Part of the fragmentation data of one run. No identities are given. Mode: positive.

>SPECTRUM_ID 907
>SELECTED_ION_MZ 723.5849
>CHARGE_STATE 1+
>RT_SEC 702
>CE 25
mz	int
193.1020	152
196.1392	138
208.0706	143
290.7215	152
326.8312	144
340.3200	283
445.3353	131
447.9689	140
648.2273	170
653.6665	160
723.5851	1000

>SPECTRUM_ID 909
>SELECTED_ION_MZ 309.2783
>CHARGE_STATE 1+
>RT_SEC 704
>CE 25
mz	int
109.7073	59
121.3622	56
158.9727	55
166.6494	59
185.6954	62
196.7442	68
219.4193	59
309.2782	1000

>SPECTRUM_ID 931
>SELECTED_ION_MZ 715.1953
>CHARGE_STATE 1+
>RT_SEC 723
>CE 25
mz	int
105.8826	144
121.0283	849
181.9918	193
643.8030	160
697.1827	1000
698.1863	414
711.0413	176

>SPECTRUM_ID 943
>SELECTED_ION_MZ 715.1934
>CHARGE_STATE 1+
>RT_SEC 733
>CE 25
mz	int
121.0279	1000
146.1363	136
180.1194	168
217.1558	146
254.9754	123
261.8750	144
331.1327	142
518.1839	150
594.1675	159
675.2548	133
686.0631	175
694.0154	167
697.1846	979
698.1863	223

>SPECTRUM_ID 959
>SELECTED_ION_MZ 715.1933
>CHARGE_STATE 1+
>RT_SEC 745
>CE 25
mz	int
121.0281	1000
128.8363	93
307.1468	109
641.2365	131
697.1844	746

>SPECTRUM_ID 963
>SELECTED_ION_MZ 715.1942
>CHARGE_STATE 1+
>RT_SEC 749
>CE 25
mz	int
121.0281	1000
131.1039	98
234.2928	135
278.7733	109
305.0859	112
374.0146	105
515.9664	100
520.8348	100
558.6315	113
697.1820	849
698.1850	184

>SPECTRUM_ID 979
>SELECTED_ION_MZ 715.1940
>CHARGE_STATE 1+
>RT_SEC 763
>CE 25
mz	int
121.0280	1000
139.9351	115
182.1139	122
362.4405	145
368.1584	118
402.2160	130
490.2059	113
532.4134	127
571.1699	124
697.1876	774
698.1844	218
708.4913	132

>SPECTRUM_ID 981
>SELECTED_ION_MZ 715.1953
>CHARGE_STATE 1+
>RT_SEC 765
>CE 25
mz	int
120.0404	135
121.0279	896
263.1609	128
438.5376	116
487.4744	137
595.2864	127
697.1840	1000
698.1855	212

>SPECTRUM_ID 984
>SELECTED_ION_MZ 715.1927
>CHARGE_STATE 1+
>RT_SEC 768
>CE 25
mz	int
121.0280	1000
144.8726	118
329.2042	152
334.8172	130
466.9540	140
517.3187	149
697.1884	815
698.1982	166

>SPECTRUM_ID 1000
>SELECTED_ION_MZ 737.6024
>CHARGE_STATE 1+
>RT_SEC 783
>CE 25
mz	int
116.1065	420
118.1236	52
136.0154	45
157.9663	46
185.8061	42
198.1888	45
221.8353	37
278.8204	39
301.9020	42
340.3178	118
633.3427	45
674.7488	36
737.6020	1000

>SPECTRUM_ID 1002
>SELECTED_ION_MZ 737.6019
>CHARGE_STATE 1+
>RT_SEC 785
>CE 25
mz	int
116.1065	345
149.8964	33
245.2413	34
311.9391	32
319.2513	39
340.3208	112
542.0049	31
576.4446	33
591.1526	41
628.8864	32
717.3295	34
737.6019	1000

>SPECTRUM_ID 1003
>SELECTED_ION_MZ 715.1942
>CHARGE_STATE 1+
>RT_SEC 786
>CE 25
mz	int
121.0280	972
199.1505	116
206.1108	116
303.3529	139
346.1316	133
374.2311	143
402.4260	133
423.7409	122
461.8174	137
568.8139	107
697.1841	1000
698.1857	199

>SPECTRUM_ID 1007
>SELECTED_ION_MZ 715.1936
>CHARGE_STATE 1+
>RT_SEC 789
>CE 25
mz	int
121.0278	1000
123.0536	120
208.1056	125
439.4823	140
697.1823	871
698.1816	220

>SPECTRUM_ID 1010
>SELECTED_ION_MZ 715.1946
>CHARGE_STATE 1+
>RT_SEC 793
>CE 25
mz	int
121.0280	964
178.8711	122
214.9590	107
258.8207	113
356.0506	109
387.9869	110
474.5706	102
482.1222	103
551.2819	108
562.1308	104
601.9620	103
668.5441	114
671.6064	128
697.1829	1000

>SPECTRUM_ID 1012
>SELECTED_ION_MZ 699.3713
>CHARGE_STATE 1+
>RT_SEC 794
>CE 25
mz	int
119.0850	1000
121.0282	806
121.0802	123
238.9112	128
293.8456	129
327.3786	122
350.7643	121
353.8073	175
354.0255	133
367.1273	153
435.5017	114
697.1738	196

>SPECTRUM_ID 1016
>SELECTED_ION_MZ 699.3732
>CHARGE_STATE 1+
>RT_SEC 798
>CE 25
mz	int
119.0852	1000
120.0982	107
121.0281	770
188.2367	103
190.8630	110
229.0484	100
367.9681	114
492.8904	131
531.5562	110
541.3799	112
697.1790	215

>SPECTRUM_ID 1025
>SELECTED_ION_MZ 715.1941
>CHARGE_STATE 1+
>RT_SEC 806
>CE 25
mz	int
108.9077	104
121.0281	926
351.0877	135
358.7945	107
384.3828	97
427.9412	108
473.8181	119
480.4197	94
606.6655	128
633.0013	99
697.1834	1000
698.1811	209

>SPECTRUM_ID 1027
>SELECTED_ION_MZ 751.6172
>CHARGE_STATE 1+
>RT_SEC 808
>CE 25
mz	int
170.9879	77
342.7205	72
350.3990	83
368.3514	241
545.4974	74
549.9055	77
571.2924	75
751.6166	1000

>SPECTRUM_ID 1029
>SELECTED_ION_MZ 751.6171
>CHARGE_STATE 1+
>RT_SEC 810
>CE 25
mz	int
112.9578	65
184.1708	97
245.8137	88
253.0216	68
324.3270	67
368.3521	271
369.7147	81
419.9105	77
549.2708	76
668.4912	74
703.9595	77
751.6163	1000

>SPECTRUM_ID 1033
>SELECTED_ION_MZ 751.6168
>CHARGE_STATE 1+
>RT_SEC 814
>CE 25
mz	int
101.0255	100
116.9071	78
132.8948	88
143.0368	97
167.7907	90
266.2540	97
331.9800	98
368.3538	223
390.1435	98
451.8388	74
543.7066	85
581.7487	92
586.7642	88
751.6179	1000

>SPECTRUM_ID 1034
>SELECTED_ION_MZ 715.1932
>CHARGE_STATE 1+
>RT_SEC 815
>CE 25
mz	int
121.0281	1000
159.1273	128
183.9124	143
307.3821	163
331.0765	144
396.8176	113
466.2073	121
544.9269	160
613.0563	148
697.1883	914
698.1880	213
710.8463	135

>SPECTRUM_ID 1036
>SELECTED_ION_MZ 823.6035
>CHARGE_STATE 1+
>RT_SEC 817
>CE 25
mz	int
111.0506	140
173.0907	132
195.8030	135
210.0759	133
220.9333	135
235.0211	148
340.3180	466
366.4539	136
375.0803	166
565.6888	173
623.4891	203
675.3938	173
766.6429	167
778.9694	171
823.6013	1000

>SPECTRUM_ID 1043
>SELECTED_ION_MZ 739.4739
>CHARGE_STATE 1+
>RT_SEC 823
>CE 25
mz	int
119.0850	1000
172.1232	122
284.8102	134
311.0963	132
311.9747	159
357.9791	139
401.4096	147
497.6542	122
739.4828	284

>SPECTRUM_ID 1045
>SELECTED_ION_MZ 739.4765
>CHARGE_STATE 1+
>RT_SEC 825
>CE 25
mz	int
104.1023	125
114.1289	124
119.0852	1000
122.1550	111
354.3037	149
419.4945	115
488.4661	143
594.6926	156
605.8246	131
635.2402	138

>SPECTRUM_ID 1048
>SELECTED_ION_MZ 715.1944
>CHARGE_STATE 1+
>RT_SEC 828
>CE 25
mz	int
121.0281	824
206.8193	95
208.9400	135
262.8956	122
327.1997	136
349.8073	129
382.9112	113
385.0307	107
447.9020	105
507.9553	102
527.4358	97
594.3170	126
600.6481	105
697.1805	1000
698.1809	155

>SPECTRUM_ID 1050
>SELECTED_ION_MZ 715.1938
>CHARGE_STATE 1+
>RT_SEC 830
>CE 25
mz	int
106.9359	80
111.9408	104
121.0279	1000
136.9053	85
220.2199	112
236.8970	105
245.1932	90
279.9295	91
429.4107	87
473.7400	119
576.1470	135
599.0862	119
697.1837	865
698.1866	189

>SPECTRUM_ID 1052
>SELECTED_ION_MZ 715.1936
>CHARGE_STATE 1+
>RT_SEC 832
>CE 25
mz	int
117.1537	128
121.0281	1000
131.1281	117
142.0168	119
247.3022	140
249.1381	130
261.0972	127
273.9600	123
319.1600	118
379.9899	126
432.3304	140
647.7769	139
697.1834	992

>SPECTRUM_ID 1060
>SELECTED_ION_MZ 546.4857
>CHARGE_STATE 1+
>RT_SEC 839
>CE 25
mz	int
231.0607	154
275.0954	123
286.7390	119
337.1820	159
398.2461	125
427.0038	141
481.8869	167
546.4860	1000

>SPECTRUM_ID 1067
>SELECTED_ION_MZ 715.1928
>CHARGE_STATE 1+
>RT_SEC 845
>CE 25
mz	int
101.8503	124
121.0279	984
128.0249	108
132.0007	105
202.8314	125
229.1722	132
241.8847	107
281.0443	108
388.2375	120
393.2346	115
396.4470	153
424.9355	132
501.6756	108
624.2081	111
697.1813	1000
698.1797	198

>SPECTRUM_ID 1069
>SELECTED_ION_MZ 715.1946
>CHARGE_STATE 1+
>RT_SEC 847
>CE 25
mz	int
121.0280	1000
158.9694	126
188.8829	115
242.9811	118
246.2528	112
309.9663	111
611.0984	106
697.1844	802
698.1839	152

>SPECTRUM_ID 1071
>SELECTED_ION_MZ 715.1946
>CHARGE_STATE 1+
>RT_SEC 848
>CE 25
mz	int
121.0279	1000
168.9595	107
193.2418	121
197.8068	116
238.9972	101
286.8594	129
295.1693	114
334.1039	113
498.9797	137
553.0833	122
697.1833	936

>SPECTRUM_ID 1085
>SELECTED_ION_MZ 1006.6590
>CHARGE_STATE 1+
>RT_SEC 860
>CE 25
mz	int
145.1268	625
319.7755	614
366.3517	575
475.2780	801
487.2032	756
500.5569	711
633.2379	643
635.2496	812
706.7309	682
710.0667	611
710.1094	567
765.3658	1000
775.0833	742
819.3567	835
826.0300	651

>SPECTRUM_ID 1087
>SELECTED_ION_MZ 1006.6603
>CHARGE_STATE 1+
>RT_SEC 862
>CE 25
mz	int
144.0425	608
153.1998	724
162.8240	745
202.2220	774
246.2724	724
362.2219	639
387.7091	664
653.2535	1000
663.6018	685
666.2704	691
746.2369	790
765.3897	882

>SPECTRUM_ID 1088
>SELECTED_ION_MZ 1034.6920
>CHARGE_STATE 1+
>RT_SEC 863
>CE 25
mz	int
158.1238	451
260.7270	502
304.1584	524
319.3965	517
401.9784	479
416.4070	524
430.3801	457
510.8382	513
775.9007	521
807.1581	549
812.4764	688
1034.6857	1000

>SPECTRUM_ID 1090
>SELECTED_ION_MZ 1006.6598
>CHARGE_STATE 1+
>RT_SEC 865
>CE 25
mz	int
146.9332	857
245.2674	862
317.9274	822
415.1696	989
593.4257	945
613.3015	890
713.8163	1000

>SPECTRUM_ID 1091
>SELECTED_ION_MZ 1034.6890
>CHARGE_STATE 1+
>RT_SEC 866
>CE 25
mz	int
134.1615	931
218.0200	862
239.2959	792
287.2758	1000
335.9268	789
390.4655	820
460.6584	766
664.9072	850
822.4569	880
1007.3095	914

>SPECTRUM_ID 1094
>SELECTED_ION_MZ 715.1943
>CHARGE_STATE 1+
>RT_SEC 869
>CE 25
mz	int
105.8807	115
109.0300	127
112.9234	155
121.0279	1000
133.9474	117
197.9971	139
266.7422	137
420.7919	140
500.4411	121
500.4796	125
524.4803	140
589.1193	173
641.8082	150
697.1845	909
698.1843	209

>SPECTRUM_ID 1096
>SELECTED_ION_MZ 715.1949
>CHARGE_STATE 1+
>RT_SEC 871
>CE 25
mz	int
111.0419	107
121.0278	785
169.1124	84
169.1208	92
279.2835	125
357.8354	131
409.4024	94
533.3236	111
697.1819	1000
698.2020	183

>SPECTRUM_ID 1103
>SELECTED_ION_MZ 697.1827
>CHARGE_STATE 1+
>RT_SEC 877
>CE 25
mz	int
121.0277	1000
198.8421	206
287.9132	198
337.9447	188
468.7290	225
591.7576	230
615.7162	212
697.1843	664

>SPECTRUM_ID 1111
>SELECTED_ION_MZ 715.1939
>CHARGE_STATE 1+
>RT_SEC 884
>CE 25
mz	int
114.9619	117
121.0279	1000
267.0291	116
326.8069	106
360.3252	126
385.1696	109
697.1818	954
698.1934	195
708.5607	132

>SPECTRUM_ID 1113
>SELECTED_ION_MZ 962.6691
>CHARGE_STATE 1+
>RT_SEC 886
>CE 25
mz	int
114.9663	138
133.0337	150
205.8382	117
228.2880	131
278.0195	127
302.2150	144
449.3466	127
546.2307	134
613.8551	133
621.6260	149
627.8898	132
962.6661	1000

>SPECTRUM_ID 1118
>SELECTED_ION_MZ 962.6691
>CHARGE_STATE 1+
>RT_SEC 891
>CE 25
mz	int
118.9504	82
139.1843	99
144.9705	99
174.8294	90
203.2164	96
295.9813	102
384.9950	109
473.9227	111
570.6507	112
641.7018	116
852.2173	129
892.6786	105
962.6648	1000

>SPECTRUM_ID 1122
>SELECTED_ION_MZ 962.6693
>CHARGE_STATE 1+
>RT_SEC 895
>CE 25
mz	int
101.0499	184
222.8665	188
240.1429	151
674.2139	188
735.2496	179
771.7184	146
886.4768	201
962.6689	1000

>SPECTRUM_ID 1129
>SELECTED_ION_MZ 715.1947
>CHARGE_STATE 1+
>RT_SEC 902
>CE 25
mz	int
114.8715	106
116.1503	109
121.0277	821
154.0900	118
163.9583	105
167.9373	161
191.1674	112
195.0529	113
206.9524	106
276.0841	102
336.0287	114
406.2299	107
442.8786	107
466.4051	124
540.1021	130
670.4167	134
697.1823	1000
698.1812	260

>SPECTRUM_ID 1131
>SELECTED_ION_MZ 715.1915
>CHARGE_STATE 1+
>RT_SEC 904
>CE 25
mz	int
115.8724	126
121.0279	938
313.2026	164
323.7649	122
351.3042	153
365.4395	140
390.8636	147
443.0806	138
473.8325	151
545.2452	160
605.7336	142
697.1837	1000

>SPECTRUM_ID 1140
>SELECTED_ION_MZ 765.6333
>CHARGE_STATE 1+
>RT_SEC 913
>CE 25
mz	int
101.9404	50
116.1067	239
140.8884	47
158.1432	48
219.9420	63
381.7182	71
505.0365	52
532.9310	49
622.6408	53
739.3307	46
765.6318	1000

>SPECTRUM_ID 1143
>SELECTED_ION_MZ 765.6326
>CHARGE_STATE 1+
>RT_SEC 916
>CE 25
mz	int
110.8545	57
116.1063	289
116.9599	51
135.1269	58
238.8209	60
239.9496	53
368.3537	114
406.8500	60
467.4762	56
495.6606	51
594.1419	57
603.8463	54
765.6319	1000

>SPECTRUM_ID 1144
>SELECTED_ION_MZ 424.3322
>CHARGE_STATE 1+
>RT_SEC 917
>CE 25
mz	int
139.9747	73
142.9915	71
150.9843	69
165.0905	239
175.8524	72
220.2110	74
307.9956	61
410.1527	70
416.6707	63
424.3332	1000

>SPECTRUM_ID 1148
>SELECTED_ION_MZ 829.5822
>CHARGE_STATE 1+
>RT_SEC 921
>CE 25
mz	int
128.1412	710
198.1633	715
232.7428	786
357.0786	820
478.2567	805
515.4099	921
667.2606	846
796.6226	912
829.5893	1000

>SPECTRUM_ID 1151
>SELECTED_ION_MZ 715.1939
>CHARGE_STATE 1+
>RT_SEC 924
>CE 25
mz	int
121.0278	1000
193.1436	123
296.2776	128
344.3693	124
356.8784	151
468.1485	133
504.4607	138
520.8020	129
631.4446	111
641.4147	122
657.7865	165
697.1808	862
698.1912	224

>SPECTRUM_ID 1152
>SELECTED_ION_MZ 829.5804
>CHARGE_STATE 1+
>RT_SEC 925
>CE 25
mz	int
103.9345	817
149.1005	845
212.8540	811
220.7441	939
273.9861	910
306.3279	903
317.9098	958
323.6644	925
414.9052	778
603.7052	860
669.1214	961
732.4918	898
755.4922	1000

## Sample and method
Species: Hevea confusa
MS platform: Thermo LTQ XL
Method: positive mode, reversed phase C18
Material: latex
Sample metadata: sample source: Latex; chromatography: Reversed phase; CERI L-column3 C18 Metal-Free column (100 x 2mm, 2µm); species: H. confusa
Title: Comprehensive lipidomic analysis of six Hevea species and varieties related to latex biosynthesis
